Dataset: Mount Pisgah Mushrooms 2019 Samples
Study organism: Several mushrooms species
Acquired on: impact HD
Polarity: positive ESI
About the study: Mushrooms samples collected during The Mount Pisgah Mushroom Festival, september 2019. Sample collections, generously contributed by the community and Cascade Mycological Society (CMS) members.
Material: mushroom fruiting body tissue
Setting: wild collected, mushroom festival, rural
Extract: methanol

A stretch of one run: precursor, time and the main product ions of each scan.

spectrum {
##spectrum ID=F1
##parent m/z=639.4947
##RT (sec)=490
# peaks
133.9958	4.8
162.0320	5.1
184.9617	5.0
236.9906	3.3
251.1143	3.2
325.2023	8.3
337.1470	3.4
365.0981	11.6
601.5135	3.1
637.3074	3.3
637.4188	4.0
639.4943	100.0
}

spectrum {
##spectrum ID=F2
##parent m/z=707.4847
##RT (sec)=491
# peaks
325.2019	4.2
365.0970	11.4
366.1052	4.7
495.2603	6.6
551.3256	7.7
607.3857	6.9
608.4091	3.5
639.4968	100.0
640.5003	57.4
641.5044	13.1
663.4594	6.7
705.5294	4.7
}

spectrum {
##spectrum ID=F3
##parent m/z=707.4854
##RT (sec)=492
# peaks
365.0978	4.8
495.2563	3.3
551.3210	6.1
607.3925	3.5
639.4968	100.0
640.4996	49.5
641.4999	10.9
663.4552	3.1
704.5511	4.0
705.5168	3.4
}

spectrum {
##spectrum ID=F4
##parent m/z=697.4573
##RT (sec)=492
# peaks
80.9168	28.7
82.9160	14.1
158.9402	5.2
237.0952	6.3
311.1330	4.3
365.0990	7.8
366.0982	5.1
575.5065	14.3
597.4831	9.9
613.4845	4.4
631.4934	6.4
639.4987	100.0
640.5016	27.2
641.5154	11.4
694.5240	7.4
695.3884	4.6
695.4911	9.5
695.6359	4.4
}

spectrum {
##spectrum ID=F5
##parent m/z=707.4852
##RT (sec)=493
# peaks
365.0972	3.3
495.2609	3.1
551.3227	4.0
607.3822	3.8
639.4963	100.0
640.5004	47.6
641.4983	10.8
}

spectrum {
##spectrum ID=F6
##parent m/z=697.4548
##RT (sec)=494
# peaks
80.9182	28.7
82.9172	3.2
575.4999	8.4
597.4819	4.6
599.4970	4.4
631.4940	3.7
639.4966	100.0
640.4998	42.1
641.4977	6.9
695.4031	3.9
697.4589	10.3
}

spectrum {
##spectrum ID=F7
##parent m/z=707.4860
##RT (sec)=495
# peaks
639.4960	100.0
640.4991	47.1
641.5037	11.6
}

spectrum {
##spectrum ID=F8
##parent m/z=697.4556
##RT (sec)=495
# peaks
80.9176	27.1
82.9156	8.3
158.0599	6.5
175.0124	3.2
349.2177	4.7
365.1015	6.0
597.4821	10.8
598.4865	5.4
599.4932	4.4
613.4822	4.6
631.4861	4.6
639.4949	100.0
640.5030	50.6
641.4972	7.9
694.4987	3.8
695.3450	4.1
695.3874	3.4
695.6309	4.1
}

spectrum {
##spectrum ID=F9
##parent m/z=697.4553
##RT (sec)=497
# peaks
80.9184	18.2
82.9157	5.4
241.0236	4.3
303.2146	3.3
337.2627	6.1
365.0928	3.4
575.5079	8.7
597.4840	7.2
598.4841	4.9
599.4898	3.3
631.4861	6.7
632.4929	5.1
639.4957	100.0
640.5019	41.0
641.4984	12.7
642.5085	4.3
694.4952	9.2
695.4711	6.3
}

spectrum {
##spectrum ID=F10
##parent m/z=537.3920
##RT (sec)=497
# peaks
123.0129	4.3
184.9595	2.6
192.9715	3.2
195.0825	4.3
256.2451	4.0
281.2826	6.9
282.2667	24.4
299.2937	3.4
369.1968	2.8
499.2701	4.6
534.3730	3.5
535.3088	5.2
535.3939	7.1
537.3923	100.0
}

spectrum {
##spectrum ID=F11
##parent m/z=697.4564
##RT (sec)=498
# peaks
80.9188	29.1
82.9144	3.2
337.2643	5.3
365.1013	3.3
575.4992	4.2
597.4849	9.5
598.4863	4.3
631.4911	4.3
639.4946	100.0
640.4984	39.7
641.4979	10.2
694.4409	3.5
695.4572	4.0
}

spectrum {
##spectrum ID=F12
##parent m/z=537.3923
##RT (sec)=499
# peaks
122.0744	2.2
193.0645	2.7
256.2493	5.6
282.2680	11.7
283.2643	5.8
284.2834	2.0
299.2936	4.6
337.2516	2.0
349.1113	2.2
365.1024	2.8
535.2502	2.5
535.3196	3.0
537.3916	100.0
}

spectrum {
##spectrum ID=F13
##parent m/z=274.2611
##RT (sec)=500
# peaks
88.0457	8.6
102.0621	8.3
105.0433	5.4
106.0575	12.6
117.0468	5.5
230.2276	7.3
254.2343	8.2
256.2461	18.1
257.2544	8.1
274.2599	100.0
}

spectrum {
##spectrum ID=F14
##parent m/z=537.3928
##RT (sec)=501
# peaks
133.0748	2.5
162.0278	3.4
176.0432	2.8
181.0645	3.2
192.9942	3.0
204.0400	3.5
216.9046	2.5
256.2473	5.1
282.2659	13.6
283.2660	5.2
284.2817	2.5
295.1090	2.8
295.1342	3.2
365.0939	5.2
366.1001	2.9
534.3649	3.0
535.3121	5.5
537.3911	100.0
}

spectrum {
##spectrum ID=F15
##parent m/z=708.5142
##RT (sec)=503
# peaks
365.0953	15.3
439.2030	15.9
440.2075	4.7
495.2631	84.0
496.2661	29.0
497.2675	5.7
551.3274	89.7
552.3302	40.2
553.3353	7.6
607.3917	100.0
608.3962	49.7
609.3957	8.3
639.4951	3.6
663.4536	85.0
664.4585	47.4
665.4609	10.4
674.6172	3.5
708.5166	5.7
}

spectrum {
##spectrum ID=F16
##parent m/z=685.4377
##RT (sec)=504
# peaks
683.4319	2.0
685.4371	100.0
}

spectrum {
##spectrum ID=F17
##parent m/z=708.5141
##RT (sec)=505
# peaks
365.0961	6.4
439.1979	15.6
440.2053	4.4
495.2623	87.1
496.2672	26.7
497.2707	5.7
551.3266	100.0
552.3318	39.8
553.3337	7.5
607.3905	98.3
608.3963	47.5
609.3969	8.8
663.4550	86.1
664.4581	44.9
665.4604	10.4
}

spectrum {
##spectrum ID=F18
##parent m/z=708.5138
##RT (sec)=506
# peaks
365.0981	4.0
439.1996	11.2
495.2620	80.7
496.2664	29.5
497.2685	4.3
551.3264	100.0
552.3301	37.5
553.3320	7.5
607.3908	98.5
608.3943	47.2
609.3981	10.0
663.4543	74.2
664.4583	41.3
665.4625	8.0
}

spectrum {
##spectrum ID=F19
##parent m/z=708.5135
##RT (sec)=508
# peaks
439.1965	11.4
440.1991	4.0
495.2634	73.9
496.2659	28.1
497.2703	5.0
551.3265	98.2
552.3306	35.6
553.3326	7.2
607.3905	100.0
608.3937	45.0
609.3975	8.9
663.4550	78.2
664.4570	44.2
665.4618	8.7
}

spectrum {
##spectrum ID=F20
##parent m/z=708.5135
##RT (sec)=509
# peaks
439.1974	15.7
440.1997	3.9
495.2624	87.8
496.2652	27.4
497.2712	4.8
551.3267	100.0
552.3307	39.8
553.3330	7.0
607.3904	89.0
608.3937	45.7
609.3976	7.6
663.4541	72.2
664.4575	40.9
665.4614	8.7
}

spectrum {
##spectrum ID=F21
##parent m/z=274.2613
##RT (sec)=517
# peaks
70.0344	4.7
88.0470	6.6
102.0633	4.6
106.0598	11.5
184.9640	7.0
212.2141	4.9
218.0952	5.3
230.1247	4.2
231.1059	4.6
256.2500	13.5
274.2604	100.0
}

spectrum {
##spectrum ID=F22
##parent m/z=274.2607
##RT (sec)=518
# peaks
80.9189	5.0
88.0484	8.7
105.0444	5.2
106.0597	13.9
138.9487	3.7
179.0653	4.3
184.9630	10.4
230.1237	9.1
254.2320	7.2
256.2492	6.5
272.2474	3.7
274.2623	100.0
}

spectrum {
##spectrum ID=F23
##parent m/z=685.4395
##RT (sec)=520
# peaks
365.1015	2.6
615.4968	83.8
616.5005	37.2
617.4993	6.0
683.4390	16.8
685.4384	100.0
}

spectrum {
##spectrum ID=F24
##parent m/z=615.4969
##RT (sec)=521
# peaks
89.0348	3.4
123.0158	3.6
163.0515	3.3
176.0476	4.4
282.2661	4.7
299.3001	3.8
559.5025	3.0
613.3385	4.1
613.4197	4.2
613.4771	3.2
615.4946	100.0
}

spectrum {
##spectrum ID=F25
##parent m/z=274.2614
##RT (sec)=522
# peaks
88.0477	10.7
106.0588	4.7
218.0586	5.8
230.1232	6.9
230.2340	4.6
233.1203	8.0
254.2374	8.5
256.2506	30.8
272.1903	4.5
274.2620	100.0
}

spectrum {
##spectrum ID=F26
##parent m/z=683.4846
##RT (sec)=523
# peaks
90.9474	5.1
301.1982	3.5
365.0949	4.4
551.3259	3.4
615.4965	100.0
616.4969	46.9
617.5046	5.9
681.2791	3.3
}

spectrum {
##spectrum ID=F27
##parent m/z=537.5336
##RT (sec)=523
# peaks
281.2810	16.4
282.2667	100.0
283.2692	23.7
299.2946	21.7
300.2993	3.5
}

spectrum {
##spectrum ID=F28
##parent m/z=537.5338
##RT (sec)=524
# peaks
281.2821	23.5
282.2662	100.0
283.2702	24.9
299.2931	18.7
300.2964	5.1
}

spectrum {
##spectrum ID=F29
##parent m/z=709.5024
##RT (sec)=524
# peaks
365.0966	13.6
495.2644	9.6
551.3240	19.1
552.3246	3.0
607.3907	14.4
608.3975	4.4
641.5112	100.0
642.5142	50.3
643.5171	9.1
663.4527	13.5
664.4608	4.6
665.4677	3.5
706.1402	4.4
706.4835	9.9
706.8157	5.0
707.1540	4.2
707.4955	5.6
}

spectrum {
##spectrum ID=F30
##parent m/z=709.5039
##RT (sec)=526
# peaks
365.0951	19.2
495.2598	18.0
496.2660	9.9
551.3235	31.0
552.3360	7.4
607.3932	27.7
608.3986	13.5
641.5123	100.0
642.5140	51.9
643.5212	8.2
663.4571	28.3
706.1500	9.7
706.4882	18.9
706.5519	8.5
706.8201	12.9
707.1530	9.9
707.4918	6.3
707.5597	7.7
}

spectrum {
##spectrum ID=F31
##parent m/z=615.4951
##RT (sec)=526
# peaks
134.9796	6.0
175.0103	4.9
176.0520	4.9
184.9595	5.6
282.2684	6.8
337.2615	6.7
341.1942	4.9
351.1687	5.1
365.0966	18.1
391.9882	4.8
613.3550	5.6
613.5331	8.0
615.4962	100.0
}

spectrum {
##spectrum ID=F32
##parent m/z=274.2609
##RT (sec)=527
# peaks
70.0345	6.9
88.0473	17.0
105.0398	5.2
106.0600	8.3
184.9590	5.5
191.0691	6.3
204.0421	5.8
204.0806	4.3
230.1195	6.4
231.1299	4.6
254.2369	4.5
256.2505	16.2
274.2601	100.0
}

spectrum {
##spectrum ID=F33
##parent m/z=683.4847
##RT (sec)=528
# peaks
341.1957	3.8
615.4953	100.0
616.4989	50.3
617.4959	10.2
680.5456	5.2
681.5466	3.2
}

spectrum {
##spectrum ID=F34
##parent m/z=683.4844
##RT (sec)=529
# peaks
313.2622	3.2
615.4954	100.0
616.5001	54.0
617.5041	12.4
680.5480	4.7
681.2811	3.5
}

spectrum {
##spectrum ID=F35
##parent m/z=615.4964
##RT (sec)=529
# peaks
175.0143	3.1
303.2120	3.2
313.2676	7.7
337.2618	5.3
359.2458	4.7
365.1017	3.6
417.2940	3.9
612.3588	7.0
613.3649	4.9
613.4611	3.0
613.5629	4.2
615.4955	100.0
}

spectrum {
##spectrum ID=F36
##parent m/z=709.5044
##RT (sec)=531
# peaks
365.0958	15.9
495.2617	12.6
496.2704	3.6
551.3281	17.4
607.3934	15.4
608.3906	5.1
641.5112	100.0
642.5140	52.1
643.5121	6.4
663.4504	9.2
664.4459	4.0
706.1489	7.6
706.4837	9.9
706.5663	5.3
706.8187	6.0
707.4930	7.3
707.5630	4.0
}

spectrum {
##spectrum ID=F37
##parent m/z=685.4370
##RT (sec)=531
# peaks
162.0269	2.1
341.1941	4.9
365.0988	2.5
547.4630	2.3
615.4982	66.3
616.5007	19.6
622.0503	2.3
682.5859	2.1
683.3337	2.6
683.4335	38.3
685.4374	100.0
}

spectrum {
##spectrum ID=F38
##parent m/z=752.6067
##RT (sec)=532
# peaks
176.0458	3.1
236.1326	5.4
365.0988	3.1
456.3662	4.3
474.3787	34.1
475.3813	10.9
478.3548	3.2
496.3616	8.4
497.3728	4.0
667.4893	20.4
668.4896	7.9
734.5947	100.0
735.5993	50.6
736.5994	13.0
749.5211	4.2
749.5795	3.5
750.5888	17.5
752.6031	8.7
}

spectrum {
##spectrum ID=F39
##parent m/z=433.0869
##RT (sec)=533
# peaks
90.9505	3.2
162.0273	6.5
164.9933	4.1
176.0510	3.5
184.9571	6.0
203.0328	10.8
227.0110	3.4
365.0971	100.0
366.1028	13.3
367.0986	5.8
387.0797	4.7
431.3179	3.5
431.3470	3.3
}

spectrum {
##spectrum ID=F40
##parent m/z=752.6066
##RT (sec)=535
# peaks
236.1341	7.4
456.3614	3.1
474.3747	20.2
475.3792	8.3
496.3619	10.3
498.3738	4.8
667.4976	21.7
668.4966	7.8
680.5267	4.3
734.5955	100.0
735.6012	51.5
736.6014	14.2
737.6039	5.1
749.5109	4.0
750.5879	16.1
752.6013	6.2
}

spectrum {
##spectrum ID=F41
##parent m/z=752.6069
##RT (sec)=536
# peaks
236.1309	5.7
472.3581	3.9
474.3743	30.9
475.3803	13.6
478.3531	5.9
490.3664	4.3
496.3585	13.0
497.3690	4.6
512.3664	3.5
667.4886	22.5
668.4932	10.9
669.5031	6.2
734.5961	100.0
735.5988	54.2
736.6036	17.1
749.5202	4.3
750.5938	23.0
752.6046	17.0
}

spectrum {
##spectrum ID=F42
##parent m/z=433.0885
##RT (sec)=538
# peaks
90.9468	5.5
184.9578	7.3
203.0361	22.7
365.0964	100.0
366.1023	12.4
430.3178	4.5
431.2512	3.3
}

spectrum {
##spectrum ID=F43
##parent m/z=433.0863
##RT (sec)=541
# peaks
104.9649	5.3
158.9419	3.1
162.0276	3.7
176.0098	3.2
184.9601	12.4
203.0337	18.2
296.0009	4.0
365.0971	100.0
366.1013	24.9
387.0765	9.6
}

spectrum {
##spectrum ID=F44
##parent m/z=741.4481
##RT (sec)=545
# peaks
124.9126	5.2
142.9247	8.2
282.2702	1.4
459.1816	1.5
461.1986	40.2
462.2022	8.0
463.2105	2.4
585.4860	1.2
597.4887	1.2
657.4971	1.8
738.5841	3.9
739.4345	6.1
739.5908	1.8
741.4463	100.0
}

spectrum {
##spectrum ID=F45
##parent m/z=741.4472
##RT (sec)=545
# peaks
124.9129	5.1
142.9250	5.6
365.0958	1.3
459.1859	1.5
461.1997	40.0
462.2020	11.0
463.2029	1.9
599.5037	1.4
640.5001	1.4
655.4872	1.2
657.5103	1.3
738.5933	1.9
739.4343	5.9
741.4462	100.0
}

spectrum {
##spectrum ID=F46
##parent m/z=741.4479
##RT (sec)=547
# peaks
124.9120	6.1
142.9249	3.8
461.1995	43.3
462.2036	7.9
463.2094	1.8
739.4337	1.8
741.4456	100.0
}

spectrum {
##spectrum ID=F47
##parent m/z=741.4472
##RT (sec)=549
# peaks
124.9125	4.5
142.9251	6.7
461.1993	45.2
462.2033	9.5
463.2065	1.8
741.4474	100.0
}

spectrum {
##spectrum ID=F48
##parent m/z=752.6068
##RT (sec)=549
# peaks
236.1322	6.5
263.2238	4.6
474.3758	28.7
475.3814	6.0
478.3492	3.9
490.3680	6.0
496.3617	7.9
497.3604	3.1
599.5021	27.1
600.5034	5.4
667.4893	11.1
668.4977	4.2
669.5027	8.1
734.5951	100.0
735.5984	45.1
736.6014	13.3
750.5945	8.8
752.6099	19.5
}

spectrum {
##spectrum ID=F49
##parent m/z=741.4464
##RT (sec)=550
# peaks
124.9131	3.5
142.9247	6.4
461.2005	43.4
462.2045	10.0
597.4838	1.3
741.4475	100.0
}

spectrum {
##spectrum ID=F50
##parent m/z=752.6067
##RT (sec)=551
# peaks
236.1333	7.8
263.2237	3.8
474.3743	26.4
475.3766	7.5
490.3715	6.6
496.3639	10.1
599.5031	30.1
600.5089	4.5
667.4907	9.4
668.4955	4.4
669.5098	5.6
734.5949	100.0
735.5997	51.7
736.5999	15.2
750.5939	12.1
752.6049	26.8
}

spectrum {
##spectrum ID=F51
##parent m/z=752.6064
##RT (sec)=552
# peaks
236.1336	8.1
456.3677	3.7
474.3758	26.8
475.3773	7.7
490.3710	8.2
496.3612	7.9
497.3600	3.1
599.5010	18.9
600.5079	3.3
667.4879	7.4
669.5051	6.5
734.5962	100.0
735.6000	53.0
736.5988	11.7
750.5892	15.0
752.6056	32.4
}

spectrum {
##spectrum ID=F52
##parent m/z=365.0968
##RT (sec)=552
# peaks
90.9489	6.0
158.9431	3.4
185.8697	2.8
203.0346	30.9
365.0970	100.0
}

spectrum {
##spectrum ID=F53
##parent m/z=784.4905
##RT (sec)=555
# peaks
167.9585	7.8
184.0539	2.9
185.9710	4.3
207.9814	1.8
226.9333	1.8
325.2011	8.4
326.2032	2.0
439.2168	8.6
440.2240	2.8
461.2004	2.9
504.2448	11.4
505.2457	2.8
599.5020	2.2
695.5271	7.3
696.5303	3.2
741.4501	2.6
782.5937	6.2
784.4894	100.0
}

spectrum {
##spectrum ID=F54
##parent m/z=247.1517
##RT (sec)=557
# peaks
83.0308	3.8
107.0339	8.0
124.0621	100.0
125.0646	5.3
148.0648	24.2
165.0923	10.3
189.0960	3.2
}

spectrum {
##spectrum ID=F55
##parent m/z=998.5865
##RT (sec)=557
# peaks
283.0068	59.9
284.0081	5.0
445.0662	100.0
446.0706	13.1
447.0719	3.7
576.4955	34.0
577.5001	12.7
836.5292	29.0
837.5363	13.2
838.5314	4.0
998.5843	45.8
}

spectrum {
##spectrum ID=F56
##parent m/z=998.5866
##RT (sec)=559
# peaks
283.0060	62.8
284.0099	3.7
445.0660	100.0
446.0697	13.0
576.4976	31.2
577.5020	10.8
578.5122	5.9
836.5298	28.0
837.5336	12.5
838.5383	3.6
998.5875	38.2
}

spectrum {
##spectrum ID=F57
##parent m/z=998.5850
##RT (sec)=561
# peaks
283.0074	53.8
284.0183	3.8
445.0664	100.0
446.0689	13.2
554.5119	3.0
576.4968	28.2
577.4986	15.5
578.5037	4.1
599.5051	3.9
784.4974	3.4
836.5322	26.5
837.5341	15.0
838.5328	4.4
998.5872	45.1
}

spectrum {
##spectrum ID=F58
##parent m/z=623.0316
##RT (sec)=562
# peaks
289.9298	5.2
331.9431	8.4
333.9383	4.1
351.9515	5.1
353.9483	4.0
393.9642	13.7
413.9717	10.2
415.9666	9.1
455.9833	13.1
457.9803	4.7
475.9898	14.2
477.9850	35.9
540.0036	79.4
541.0064	7.9
558.0160	25.8
623.0325	100.0
}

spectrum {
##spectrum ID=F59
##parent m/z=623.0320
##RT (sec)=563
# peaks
269.9252	4.0
289.9303	4.7
331.9436	7.0
351.9489	7.9
393.9645	15.4
413.9687	10.3
415.9646	12.4
455.9828	13.1
457.9785	5.9
475.9876	14.8
477.9852	31.0
540.0023	76.6
541.0057	11.0
558.0129	26.4
623.0324	100.0
}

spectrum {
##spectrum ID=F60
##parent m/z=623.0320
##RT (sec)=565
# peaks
289.9321	4.0
290.9158	5.8
331.9438	12.7
351.9535	8.0
353.9497	4.3
373.9569	4.1
393.9638	22.3
413.9711	12.2
415.9663	11.7
455.9825	17.9
457.9775	6.1
475.9911	21.2
477.9846	36.5
478.9854	4.4
540.0029	85.7
541.0098	11.6
558.0142	28.1
623.0317	100.0
}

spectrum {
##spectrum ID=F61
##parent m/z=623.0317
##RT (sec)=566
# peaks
289.9320	6.0
291.9273	3.6
331.9433	8.4
351.9521	6.3
353.9438	4.2
393.9632	19.7
395.9618	4.0
413.9711	11.3
415.9672	10.4
455.9827	15.1
457.9784	5.2
475.9894	17.8
477.9854	34.7
478.9767	3.7
540.0040	85.4
541.0136	9.7
558.0145	26.8
623.0315	100.0
}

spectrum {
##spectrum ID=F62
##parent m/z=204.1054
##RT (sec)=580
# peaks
71.9222	9.5
84.9292	22.7
97.9032	13.8
97.9407	14.3
98.0685	20.1
114.9339	22.1
115.9166	10.1
116.9481	63.0
116.9738	8.4
128.0281	10.2
130.0390	12.7
132.9449	100.0
133.9313	11.1
134.9630	11.4
142.9427	16.1
150.9574	19.3
158.0964	34.6
160.9411	8.4
}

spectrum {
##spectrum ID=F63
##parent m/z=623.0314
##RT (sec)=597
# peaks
269.9237	3.9
289.9305	5.4
311.9368	3.7
331.9438	10.0
351.9520	6.9
353.9468	4.4
373.9563	4.2
393.9641	20.0
413.9711	12.7
415.9659	12.9
455.9832	16.8
457.9798	6.2
475.9903	18.9
477.9863	32.4
540.0040	82.4
541.0066	9.2
558.0154	27.2
623.0324	100.0
}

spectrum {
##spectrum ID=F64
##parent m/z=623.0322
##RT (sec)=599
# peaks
289.9315	4.7
331.9443	8.9
333.9399	4.3
351.9512	5.9
373.9561	4.3
393.9641	18.6
395.9603	4.2
413.9713	11.5
415.9661	12.4
455.9828	18.1
457.9784	5.5
475.9904	18.6
477.9853	37.8
478.9825	4.8
540.0033	94.3
541.0055	8.9
558.0153	29.2
623.0312	100.0
}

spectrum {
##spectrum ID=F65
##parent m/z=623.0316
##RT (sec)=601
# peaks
125.9667	4.5
269.9245	4.4
289.9297	7.4
331.9435	10.2
333.9387	4.5
351.9513	8.1
393.9630	22.5
413.9703	14.3
415.9655	15.6
455.9826	20.1
457.9783	6.0
475.9902	20.8
477.9849	40.7
540.0037	100.0
541.0061	10.0
558.0147	33.2
559.0168	4.6
623.0313	99.8
}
